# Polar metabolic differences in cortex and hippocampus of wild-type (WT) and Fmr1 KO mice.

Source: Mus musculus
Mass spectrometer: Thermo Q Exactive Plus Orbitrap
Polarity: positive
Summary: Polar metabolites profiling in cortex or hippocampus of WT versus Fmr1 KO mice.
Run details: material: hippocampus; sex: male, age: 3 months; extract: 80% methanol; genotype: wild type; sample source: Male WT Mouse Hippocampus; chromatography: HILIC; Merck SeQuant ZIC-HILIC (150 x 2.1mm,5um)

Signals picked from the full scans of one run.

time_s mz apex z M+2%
346 158.096 2.3e6 1 -
346 185.111 1.2e6 - -
348 137.046 1.7e8 1 -
349 559.150 5.5e6 1 5
349 248.149 3.9e6 1 -
349 74.097 2.1e6 - -
349 118.091 9.0e5 1 54
350 84.045 1.7e6 - -
350 215.154 1.3e6 - -
350 137.050 1.1e6 - -
352 112.051 1.2e6 - -
352 141.066 9.9e5 - -
353 150.058 3.1e7 1 5
353 133.032 1.3e7 1 4
353 104.053 4.1e6 1 5
353 151.062 1.9e6 1 -
355 291.070 5.1e6 1 -
355 307.044 4.0e6 - -
355 123.055 3.3e6 - -
355 86.097 2.3e6 - -
355 102.055 7.9e5 - -
356 212.095 1.5e7 - -
356 113.108 2.4e6 - -
356 473.178 1.4e6 1 -
358 188.071 1.4e7 1 -
358 205.097 7.1e6 1 -
358 172.060 2.3e6 - -
358 130.159 2.3e6 1 -
362 189.087 1.1e7 1 1
362 130.050 7.5e6 1 -
362 172.060 2.6e6 1 -
362 84.045 2.2e6 1 -
362 512.173 1.5e6 1 5
362 211.069 1.0e6 - -
363 201.087 3.4e6 1 -
363 88.076 3.1e6 - -
365 138.055 4.1e7 1 -
365 113.108 2.7e6 - -
365 245.161 2.2e6 1 -
366 183.078 2.4e6 - -
369 139.050 3.0e6 - -
371 282.119 4.9e6 1 -
372 185.165 1.4e6 1 -
372 266.074 1.4e6 1 -
375 112.051 3.4e7 1 1
375 487.178 1.4e7 1 4
375 244.093 9.3e6 1 -
375 139.050 3.7e6 1 -
379 157.061 4.3e6 1 -
379 123.055 2.9e6 - -
381 88.076 3.0e6 - -
381 224.113 2.1e6 1 -
381 113.000 1.7e6 - -
381 203.139 9.9e5 1 -
381 187.037 8.1e5 - -
384 130.086 4.5e6 - -
384 148.097 2.1e6 1 -
387 104.071 5.0e6 1 -
387 113.108 3.5e6 - -
388 204.087 1.5e6 - -
388 186.076 8.3e5 - -
389 72.081 7.3e6 - -
389 129.102 9.4e5 1 -
391 116.071 9.5e6 - -
391 130.086 6.6e6 1 -
392 244.079 1.5e6 1 -
392 84.081 1.4e6 1 -
394 118.086 2.0e7 - -
394 113.108 4.4e6 - -
395 72.081 8.5e6 1 -
397 170.092 3.1e6 - -
397 224.128 2.4e6 - -
398 116.071 5.0e7 1 -
398 72.081 8.2e6 1 -
398 152.057 3.9e6 - -
398 88.076 2.8e6 - -
398 166.072 2.2e6 1 -
398 234.077 8.6e5 - -
404 162.112 4.2e6 - -
405 284.099 3.3e6 1 -
407 170.092 3.7e6 - -
408 198.089 9.5e6 1 1
408 152.057 5.9e6 1 -
408 74.097 3.1e6 - -
408 116.075 8.8e5 - -
408 189.123 8.4e5 1 -
410 117.074 7.6e6 1 -
410 241.154 7.3e6 1 -
410 88.076 2.6e6 - -
410 160.097 1.1e6 - -
411 116.071 1.4e8 1 -
411 70.066 8.8e6 1 -
411 136.076 3.2e6 - -
411 306.081 2.2e6 1 -
411 322.054 1.5e6 - -
413 162.112 1.2e8 - -
413 146.117 1.6e7 - -
413 170.092 4.6e6 1 -
413 91.055 9.1e5 - -
414 157.079 1.4e6 - -
415 117.074 6.5e6 - -
415 231.170 4.4e6 1 -
420 123.044 2.8e6 1 -
420 143.081 2.2e6 1 -
420 91.055 1.4e6 - -
420 213.098 1.2e6 - -
421 182.081 1.6e7 1 -
421 136.076 6.9e6 1 -
421 229.154 2.9e6 1 -
421 119.049 1.9e6 1 -
423 165.054 5.6e6 1 -
423 147.044 1.5e6 - -
423 190.144 1.3e6 - -
424 161.092 1.4e6 - -
425 146.081 3.4e6 1 -
425 162.122 1.4e6 - -
427 113.108 2.0e6 - -
427 162.134 1.7e6 - -
428 122.081 7.3e6 1 -
428 171.149 3.6e6 - -
430 162.112 5.6e8 1 1
430 385.128 2.3e6 1 6
430 163.110 2.0e6 - -
431 160.133 1.4e7 1 3
431 215.154 9.6e5 - -
433 102.092 1.7e6 1 -
434 146.118 9.0e7 1 -
434 157.080 2.7e6 - -
434 185.111 1.5e6 - -
434 87.045 1.4e6 1 -
434 155.154 1.4e6 - -
434 162.092 1.1e6 - -
434 103.039 8.0e5 - -
436 162.107 3.5e6 - -
436 111.092 1.4e6 - -
438 175.108 5.8e6 1 -
438 123.055 2.7e6 - -
440 173.092 9.7e5 - -
443 166.053 2.4e6 1 -
446 574.094 6.3e6 1 5
446 276.144 1.7e6 1 -
447 104.071 1.8e6 1 -
450 247.058 2.4e6 1 -
450 308.091 9.2e5 1 -
451 98.985 1.5e6 - -
453 118.086 8.0e6 1 -
453 259.092 9.9e5 1 -
453 300.165 9.7e5 1 -
454 241.129 4.8e6 1 2
454 88.076 3.0e6 - -
456 277.089 1.2e6 1 -
456 158.154 8.0e5 - -
457 205.068 1.8e6 1 -
459 248.113 9.6e5 1 -
460 74.097 3.0e6 - -
460 113.108 2.2e6 - -
462 380.112 1.7e6 1 -
463 768.121 8.9e5 - -
464 191.103 3.2e6 1 -
464 280.092 2.0e6 1 -
464 157.079 1.1e6 - -
466 336.087 2.2e6 - -
466 332.095 1.1e6 1 -
467 362.083 2.2e6 1 -
467 666.131 1.8e6 1 -
467 174.087 1.6e6 - -
469 274.092 4.9e6 1 -
469 114.066 2.7e6 - -
469 255.145 1.9e6 1 -
469 284.106 1.0e6 - -
470 104.107 1.1e7 1 -
470 310.113 4.0e6 1 -
470 292.102 2.7e6 1 -
470 259.107 1.2e6 - -
470 106.087 1.0e6 - -
472 258.110 3.5e8 1 1
472 133.074 1.0e7 - -
473 515.213 2.3e6 1 -
473 184.073 2.0e6 - -
474 132.071 1.1e7 - -
474 114.066 1.0e7 - -
474 343.164 1.2e6 - -
474 102.055 9.6e5 - -
474 258.128 8.3e5 - -
476 120.066 3.4e6 - -
476 74.061 9.5e5 - -
477 132.058 2.0e6 - -
477 695.132 8.9e5 - -
479 389.179 8.6e6 1 -
479 132.067 2.6e6 - -
479 258.121 1.6e6 - -
480 348.070 4.8e7 1 -
480 136.062 2.5e6 - -
480 132.027 1.7e6 - -
483 133.074 2.0e7 - -
483 479.139 5.2e6 - -
484 132.126 2.2e6 - -
484 115.050 1.1e6 - -
486 134.081 9.4e6 1 -
486 132.061 3.6e6 - -
487 132.091 4.5e6 - -
487 264.149 4.1e6 1 -
487 132.065 2.7e6 - -
487 91.059 1.6e6 - -
487 264.143 1.2e6 - -
487 480.142 1.0e6 - -
489 132.073 1.7e7 - -
489 132.072 1.6e7 - -
489 741.277 8.4e5 - -
490 87.056 1.0e6 - -
491 263.146 4.4e7 - -
491 133.074 2.2e7 1 -
493 132.077 2.1e9 1 -
493 90.055 4.6e7 - -
493 114.066 2.3e7 - -
493 525.285 1.4e6 - -
494 84.045 6.8e6 - -
496 665.118 9.8e5 - -
497 133.074 2.1e7 - -
497 132.073 1.7e7 - -
497 115.070 1.2e6 - -
497 115.051 9.1e5 - -
498 132.093 5.0e6 - -
498 132.069 4.2e6 - -
498 132.063 4.2e6 - -
498 132.086 3.5e6 - -
498 217.129 1.7e6 - -
498 350.074 9.3e5 - -
500 664.116 3.0e6 - -
500 132.095 2.0e6 - -
501 132.103 8.3e5 - -
503 84.045 3.6e7 - -
503 129.066 9.8e6 1 -
503 148.080 9.7e6 1 -
503 147.070 1.2e6 - -
503 130.045 9.8e5 - -
504 128.018 4.8e6 - -
504 83.061 1.6e6 - -
504 367.149 7.9e5 - -
506 261.144 2.8e6 1 -
506 86.060 2.2e6 - -
506 131.047 8.1e5 - -
507 84.045 4.7e7 1 -
507 522.120 2.0e6 1 -
508 147.076 2.3e8 1 1
508 130.050 2.1e8 1 1
508 131.053 1.2e7 1 10
508 146.092 9.6e6 1 -
508 110.027 1.9e6 - -
508 148.073 1.9e6 - -
508 126.017 1.2e6 - -
510 101.071 5.4e6 1 -
510 74.097 2.3e6 - -
510 190.071 1.2e6 - -
511 126.022 1.9e8 1 5
511 87.044 2.4e7 - -
511 251.036 1.2e7 1 9
511 501.065 4.3e6 1 18
511 108.012 4.2e6 - -
511 626.080 2.5e6 1 26
511 88.076 2.1e6 - -
511 376.051 2.0e6 1 14
511 127.021 1.5e6 - -
511 130.054 9.9e5 - -
513 127.025 4.1e6 - -
513 127.019 8.3e5 - -
513 751.094 8.1e5 1 -
514 104.071 1.1e8 - -
515 87.044 5.1e7 - -
515 156.077 4.2e6 - -
515 134.045 3.4e6 - -
515 102.055 2.7e6 - -
515 126.017 1.4e6 - -
517 110.072 1.8e6 1 -
518 148.080 2.2e6 - -
518 683.134 8.2e5 1 34
520 86.060 5.0e7 - -
520 523.104 1.1e6 - -
521 227.114 5.8e6 1 -
521 179.048 2.3e6 - -
522 308.091 7.6e7 1 5
522 84.045 2.0e7 - -
522 104.067 1.2e6 1 -
524 148.060 1.0e8 - -
524 105.074 8.0e6 1 -
524 156.077 7.8e6 - -
524 88.048 3.3e6 1 -
524 233.059 8.1e5 - -
525 104.071 1.8e8 1 -
525 87.044 7.4e7 1 1
525 86.061 6.4e7 1 -
525 399.144 1.0e7 1 4
525 74.097 1.9e6 - -
525 80.050 1.2e6 - -
527 250.093 9.0e5 - -
528 110.071 3.2e6 - -
528 184.064 3.0e6 - -
528 184.061 1.2e6 - -
528 104.067 9.8e5 1 -
529 216.063 5.5e6 1 -
529 88.076 2.2e6 - -
529 148.065 9.4e5 - -
531 367.139 7.0e6 1 2
531 106.050 2.4e6 - -
531 86.097 1.8e6 - -
531 198.053 9.3e5 - -
532 185.071 1.6e6 - -
534 184.073 4.5e8 1 1
534 262.050 4.2e6 - -
534 148.055 1.3e6 - -
535 156.077 2.4e7 - -
535 88.040 6.5e6 - -
535 86.097 1.9e6 - -
535 148.054 1.5e6 - -
537 560.079 5.6e6 1 5
537 116.034 3.1e6 - -
537 125.000 2.5e6 - -
537 178.123 1.2e6 - -
538 148.060 2.0e8 1 1
538 130.050 8.0e7 - -
538 176.055 2.7e7 1 -
538 102.055 1.6e7 1 -
538 158.045 1.5e7 1 -
538 149.064 1.1e7 1 -
538 106.050 2.4e6 - -
538 74.097 2.4e6 - -
538 198.037 1.2e6 - -
539 134.045 3.1e7 1 1
539 131.034 9.2e5 - -
541 84.045 4.5e7 - -
541 148.067 1.4e6 - -
542 156.077 3.8e7 1 -
542 241.129 1.7e7 1 -
542 110.072 1.2e7 1 -
542 118.061 5.3e6 1 -
542 223.119 2.8e6 1 -
542 144.066 1.5e6 - -
544 428.036 1.2e7 1 3
544 159.076 7.3e6 1 -
544 176.103 6.6e6 1 -
545 74.024 1.6e6 - -
546 162.076 2.5e6 1 -
549 489.114 6.0e6 1 4
549 98.985 2.4e6 - -
552 212.043 9.8e5 - -
554 275.052 3.5e6 1 -
554 276.119 3.5e6 1 -
554 204.087 1.3e6 - -
554 138.055 9.4e5 - -
555 232.129 5.4e6 1 -
555 126.103 3.8e6 1 -
555 608.089 1.1e6 1 -
555 97.029 9.1e5 - -
556 325.043 2.1e6 1 -
556 109.076 1.8e6 1 -
559 118.086 5.1e6 - -
564 277.139 1.7e6 1 -
566 132.077 3.2e7 1 -
568 231.097 1.2e6 1 -
568 490.073 9.3e5 1 -
569 137.046 4.0e6 1 -
569 349.054 3.2e6 1 -
572 283.045 2.2e6 - -
575 142.026 1.4e7 1 1
581 132.077 2.4e7 1 -
581 233.149 1.9e6 1 -
581 258.110 1.1e6 - -
582 112.051 1.3e6 - -
584 324.059 2.2e6 - -
585 104.107 6.7e6 - -
585 136.062 1.9e6 1 -
585 144.982 1.4e6 - -
589 233.113 3.2e6 1 -
592 223.075 2.3e6 1 5
594 74.097 4.7e6 1 -
594 260.197 1.9e6 1 -
594 709.791 1.9e6 - -
594 447.067 1.4e6 1 -
597 508.003 2.9e6 1 -
598 132.077 6.0e6 - -
598 710.364 1.5e6 - -
598 104.103 1.1e6 - -
601 105.111 1.1e7 1 -
601 710.221 2.2e6 - -
601 621.444 1.8e6 - -
601 205.155 1.5e6 1 -
602 621.318 1.6e6 - -
602 709.648 8.5e5 - -
604 621.569 1.5e6 - -
605 104.107 1.9e8 - -
605 212.095 1.0e7 1 -
605 203.053 1.6e6 - -
605 621.193 1.5e6 2 -
606 710.077 2.7e6 - -
608 405.009 2.3e6 1 -
609 709.934 2.7e6 - -
611 104.107 1.7e8 - -
615 364.065 1.3e7 1 2
616 152.057 3.7e6 1 -
621 350.155 1.0e7 1 2
